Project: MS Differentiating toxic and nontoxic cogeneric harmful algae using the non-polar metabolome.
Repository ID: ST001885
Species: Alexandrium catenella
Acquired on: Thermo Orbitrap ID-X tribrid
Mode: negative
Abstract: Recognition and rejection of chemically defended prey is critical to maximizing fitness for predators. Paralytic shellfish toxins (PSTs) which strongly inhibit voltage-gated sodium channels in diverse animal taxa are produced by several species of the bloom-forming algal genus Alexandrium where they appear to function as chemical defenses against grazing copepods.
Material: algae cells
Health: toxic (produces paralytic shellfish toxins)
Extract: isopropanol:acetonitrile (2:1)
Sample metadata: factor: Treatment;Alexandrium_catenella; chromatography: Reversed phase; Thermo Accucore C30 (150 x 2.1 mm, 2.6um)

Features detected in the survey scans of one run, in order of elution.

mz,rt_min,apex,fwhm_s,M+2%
395.171,0.89,1.6e5,9,-
251.129,0.89,1.5e5,12,-
447.180,0.89,1.4e5,9,-
789.334,0.89,1.4e5,7,-
417.169,0.89,1.3e5,7,-
407.163,0.89,1.3e5,9,-
393.192,0.89,1.2e5,12,-
1103.679,0.89,1.1e5,4,-
331.122,0.89,1.0e5,6,-
385.150,0.89,9.0e4,3,-
725.354,0.90,5.0e5,14,-
163.840,0.90,4.8e5,9,-
165.837,0.90,4.6e5,5,-
293.140,0.90,3.1e5,8,-
661.338,0.90,3.1e5,18,-
455.185,0.90,3.0e5,14,-
365.160,0.90,3.0e5,8,-
319.155,0.90,2.8e5,12,-
263.129,0.90,2.8e5,7,-
569.260,0.90,2.7e5,8,-
632.365,0.90,2.5e5,6,-
733.329,0.90,2.4e5,9,-
405.192,0.90,2.3e5,10,-
267.124,0.90,2.0e5,11,-
383.171,0.90,1.9e5,8,-
379.176,0.90,1.8e5,8,-
249.114,0.90,1.7e5,9,-
457.200,0.90,1.6e5,8,-
291.124,0.90,1.6e5,9,-
559.231,0.90,1.5e5,6,-
333.171,0.90,1.4e5,14,-
209.082,0.90,1.4e5,3,-
495.224,0.90,1.3e5,5,-
411.166,0.90,1.2e5,7,-
246.960,0.90,1.2e5,7,-
775.355,0.90,1.2e5,3,-
205.087,0.90,1.1e5,4,-
455.198,0.90,1.1e5,3,-
377.124,0.90,1.1e5,5,-
817.402,0.90,9.7e4,12,-
375.181,0.90,9.4e4,7,-
387.166,0.90,9.1e4,3,-
483.224,0.90,9.1e4,7,-
415.176,0.90,9.0e4,11,-
709.359,0.91,3.7e5,16,-
255.823,0.91,2.9e5,7,-
415.161,0.91,2.1e5,9,-
227.129,0.91,1.9e5,5,-
265.145,0.91,1.9e5,8,-
465.214,0.91,1.8e5,9,-
273.125,0.91,1.6e5,6,-
349.165,0.91,1.6e5,12,-
167.834,0.91,1.6e5,9,-
409.179,0.91,1.6e5,17,-
398.182,0.91,1.6e5,4,-
281.140,0.91,1.3e5,9,-
1079.747,0.91,1.3e5,5,-
467.229,0.91,1.3e5,7,-
219.846,0.91,1.2e5,4,-
189.008,0.91,1.2e5,14,-
339.163,0.91,1.1e5,9,-
745.300,0.91,1.1e5,4,-
233.119,0.91,1.0e5,5,-
411.203,0.91,1.0e5,5,-
801.407,0.91,9.5e4,12,-
402.917,0.91,8.8e4,7,-
741.386,0.91,8.6e4,8,-
399.166,0.92,5.2e5,7,-
587.271,0.92,3.9e5,9,-
707.344,0.92,2.1e5,19,-
437.219,0.92,1.7e5,8,-
295.155,0.92,1.5e5,7,-
371.186,0.92,1.4e5,9,-
739.370,0.92,1.3e5,16,-
383.153,0.92,1.1e5,6,-
183.103,0.92,1.1e5,7,-
726.358,0.93,2.4e5,9,-
307.122,0.93,2.3e5,4,-
419.208,0.93,2.0e5,15,-
307.155,0.93,1.9e5,9,-
735.345,0.93,1.9e5,7,-
389.197,0.93,1.8e5,14,-
277.112,0.93,1.5e5,5,-
287.096,0.93,1.4e5,4,-
734.333,0.93,1.2e5,5,-
589.196,0.93,9.7e4,3,-
301.120,0.94,1.5e5,9,-
437.164,0.94,1.5e5,5,-
277.145,0.94,9.8e4,6,-
451.234,0.94,8.4e4,11,-
273.081,0.95,2.3e5,8,-
561.247,0.95,2.3e5,10,-
501.196,0.95,2.0e5,11,-
381.192,0.95,1.9e5,11,-
510.110,0.95,1.6e5,6,-
445.156,0.95,1.6e5,11,-
431.171,0.95,1.5e5,8,-
549.181,0.95,1.5e5,7,-
393.124,0.95,1.4e5,11,-
755.329,0.95,1.1e5,8,-
321.007,0.95,9.7e4,3,-
740.373,0.95,9.2e4,10,-
269.122,0.96,5.0e5,6,-
159.975,0.96,3.1e5,21,-
327.145,0.96,2.9e5,13,-
475.219,0.96,2.2e5,9,-
321.171,0.96,2.1e5,14,-
417.192,0.96,1.5e5,11,-
588.274,0.96,1.1e5,9,-
173.926,0.97,1.7e5,28,-
373.010,0.97,1.4e5,61,-
283.111,0.97,1.3e5,4,-
708.347,0.97,1.2e5,7,-
308.998,0.97,1.1e5,99,-
194.989,0.97,1.1e5,29,-
531.170,0.97,8.7e4,6,-
269.130,0.97,8.4e4,4,-
464.120,0.98,1.2e5,8,-
455.198,0.98,9.8e4,3,-
463.148,0.98,9.4e4,4,-
235.134,0.99,2.5e5,7,-
465.227,0.99,1.2e5,6,-
341.179,0.99,9.5e4,9,-
373.150,1.00,3.9e5,9,-
1596.041,1.00,2.6e5,5,42
569.161,1.00,1.6e5,7,-
156.981,1.00,1.3e5,18,-
535.232,1.00,1.1e5,5,-
340.140,1.00,1.1e5,7,-
659.322,1.00,1.0e5,11,-
717.169,1.00,9.3e4,13,-
525.272,1.00,9.3e4,10,-
573.291,1.01,1.4e5,11,-
282.135,1.01,1.3e5,7,-
209.118,1.01,9.9e4,7,-
199.805,1.01,5.2e5,8,-
285.117,1.01,1.6e5,8,-
347.153,1.01,1.4e5,7,-
267.161,1.01,1.0e5,9,-
437.201,1.01,9.7e4,12,-
533.186,1.01,9.6e4,14,-
1273.789,1.01,9.2e4,10,-
605.237,1.01,8.4e4,11,-
1067.702,1.02,3.6e5,8,31
418.974,1.02,2.4e5,7,-
193.087,1.02,1.2e5,8,-
623.363,1.02,1.2e5,19,-
462.964,1.03,4.9e5,7,-
182.987,1.03,1.7e5,6,-
638.354,1.04,1.8e5,17,-
341.152,1.04,1.8e5,9,44
347.153,1.04,1.6e5,3,-
309.171,1.04,1.3e5,16,-
301.145,1.04,1.2e5,10,-
1103.679,1.04,1.2e5,4,57
421.254,1.04,9.0e4,8,-
257.155,1.05,2.1e5,8,-
701.174,1.05,9.2e4,12,-
261.150,1.05,8.8e4,12,-
599.307,1.06,1.2e5,16,-
375.145,1.06,8.4e4,11,-
297.125,1.07,2.7e5,7,-
395.203,1.07,1.4e5,11,-
375.217,1.07,1.3e5,15,-
373.202,1.08,3.0e5,12,-
180.066,1.08,1.2e5,6,-
226.995,1.08,9.4e4,17,-
622.359,1.09,3.6e5,12,-
420.251,1.09,2.9e5,8,-
294.179,1.09,1.6e5,8,-
374.245,1.09,1.3e5,8,-
488.239,1.09,1.2e5,9,-
295.137,1.09,1.1e5,10,-
236.106,1.10,1.2e5,7,-
639.358,1.10,9.0e4,10,-
465.159,1.11,1.4e5,9,-
223.134,1.11,1.2e5,9,-
387.286,1.12,1.8e5,6,-
700.161,1.12,1.4e5,7,-
407.169,1.12,1.4e5,8,-
419.169,1.12,1.2e5,7,-
283.138,1.12,1.2e5,11,-
291.161,1.12,1.1e5,9,-
512.961,1.13,4.5e5,6,-
606.141,1.13,9.1e4,6,-
483.130,1.13,8.6e4,12,-
221.155,1.13,8.4e4,6,-
607.135,1.14,1.4e5,11,-
441.151,1.14,1.1e5,9,-
629.152,1.14,8.5e4,13,-
529.258,1.14,1.6e5,7,-
468.971,1.14,1.2e5,7,-
629.369,1.14,8.7e4,12,-
421.155,1.15,1.1e5,9,-
421.223,1.15,1.1e5,24,-
403.213,1.16,2.3e5,11,-
605.138,1.16,2.2e5,11,-
239.129,1.16,1.6e5,8,-
454.245,1.16,9.1e4,8,-
242.083,1.17,2.4e5,8,-
